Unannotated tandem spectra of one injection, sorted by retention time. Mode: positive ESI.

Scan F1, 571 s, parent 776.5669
> 33 %: 184.074 387.288. 8–33 %: 185.074 292.301 388.296 389.304 390.275 632.573 633.582 634.577. ≤ 8 %: 84.119 111.118 129.071 131.042 141.068 159.112 164.007 167.981 173.134 189.161 198.051 203.182 205.997 227.034 265.263 267.265 284.001 331.209 335.106 339.288 371.100 385.277 482.299 519.418 631.572 637.587.

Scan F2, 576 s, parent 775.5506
> 33 %: 184.074. 8–33 %: 117.093 175.132 267.269 305.290 385.281 387.293 388.298 505.338 563.387 631.561 632.587 633.592 634.570 730.479 737.504. ≤ 8 %: 131.085 149.137 157.129 185.075 203.184 265.253 287.275 331.208 355.062 361.275 389.306 429.285 447.292 448.302 503.323 621.419 679.458 680.477 731.495 773.628.

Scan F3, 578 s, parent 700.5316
> 33 %: 184.074 337.275. 8–33 %: 339.292. ≤ 8 %: 97.102 125.001 135.117 185.079 223.058 279.265 281.057 285.011 286.015 299.065 306.277 313.275 314.288 338.274 341.025 355.070 359.023 364.266 390.279 698.947.

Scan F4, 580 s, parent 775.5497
> 33 %: 184.073. 8–33 %: 81.072 121.119 175.136 185.073 265.253 387.286 389.309 505.332 563.373 631.559 632.566 633.588 634.594 730.498 772.525. ≤ 8 %: 86.095 87.044 109.102 120.970 135.116 164.010 193.140 284.002 293.297 299.072 313.199 341.291 355.071 390.278 447.308 597.483 604.542 621.424 631.511 680.460.

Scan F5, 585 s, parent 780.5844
> 33 %: 184.074. 8–33 %: 389.305 391.322. ≤ 8 %: 124.998 173.128 175.141 185.083 233.175 254.167 262.198 285.010 290.270 307.300 331.207 335.039 357.082 363.291 387.300 388.298 390.301 391.293 393.304 421.341 447.286 483.344 577.528 598.543 639.562 722.544 723.523 766.490.

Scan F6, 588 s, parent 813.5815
> 33 %: 184.074. ≤ 8 %: 117.092 185.079 207.998 233.177 313.197 331.208 389.247 445.273 447.291 503.314 505.332 621.423 679.464 680.462 737.515 738.510 795.544 811.594.

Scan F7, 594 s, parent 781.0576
> 33 %: 184.074. 8–33 %: 115.078 157.124 389.303 417.257 475.287. ≤ 8 %: 86.098 87.047 89.063 99.101 147.100 175.132 177.115 185.073 203.125 233.179 264.272 273.218 341.198 387.289 388.287 418.249 457.289 511.348 515.329 520.332 533.335 591.371 599.514 649.414 650.412 707.434 722.554 723.585 766.514 779.550.

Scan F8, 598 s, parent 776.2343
> 33 %: 184.074 299.063 355.072 359.030 371.101. 8–33 %: 149.044 167.058 223.064 224.063 225.045 266.998 281.050 282.053 285.013 297.083 300.064 301.064 303.017 341.015 356.073 357.065 360.030 361.030 372.103 373.085 415.037 429.091 430.089 445.119 631.572. ≤ 8 %: 147.065 267.999 286.011 387.291 431.083 446.118.

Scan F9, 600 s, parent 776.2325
> 33 %: 223.065 299.063 355.071 356.074 359.027 371.104. 8–33 %: 184.076 224.070 225.043 281.050 285.012 286.007 297.082 300.060 341.016 344.976 357.070 360.030 372.099 373.082 374.080 387.297 429.091 430.081. ≤ 8 %: 120.968 167.056 282.048 283.036 301.061 303.023 358.061 361.036 445.124 446.124 447.102 633.575.

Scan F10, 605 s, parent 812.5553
> 33 %: 184.075. 8–33 %: 87.045 115.074 157.124 175.128 185.079 203.125 359.201 417.239 418.256 475.287 510.391 591.370 592.384 649.418 707.456 765.523 810.580. ≤ 8 %: 125.003 173.113 184.124 195.108 215.170 251.183 261.178 261.709 279.095 291.217 294.209 303.062 341.199 477.320 511.336 533.330 535.329 763.480.

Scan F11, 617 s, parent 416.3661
> 33 %: 151.076. 8–33 %: 123.079 150.068 152.081 191.106 416.365. ≤ 8 %: 122.076 135.079 177.089 178.091 205.125 373.300 387.322.

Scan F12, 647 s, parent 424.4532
> 33 %: 424.450. 8–33 %: 200.199. ≤ 8 %: 95.085 116.105 134.963 152.969 228.238.

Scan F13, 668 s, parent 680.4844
> 33 %: 495.268 496.271 551.329 607.391 663.453. 8–33 %: 439.206 552.337 553.334 608.398 664.458. ≤ 8 %: 115.965 383.135 417.233 439.258 440.211 483.024 495.358 497.270 551.482 552.422 578.990 609.385.

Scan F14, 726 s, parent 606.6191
> 33 %: 266.284. 8–33 %: 267.285 268.298 340.360 341.358 588.606 589.608. ≤ 8 %: 109.077 200.875 212.199 228.876 240.265 253.952 258.854 269.301 284.287 285.294 286.891 494.875 590.616.

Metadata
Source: Homo sapiens
MS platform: maXis
Extract: methanol-water (4:1)
Clinical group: healthy
Material: breast milk
Method: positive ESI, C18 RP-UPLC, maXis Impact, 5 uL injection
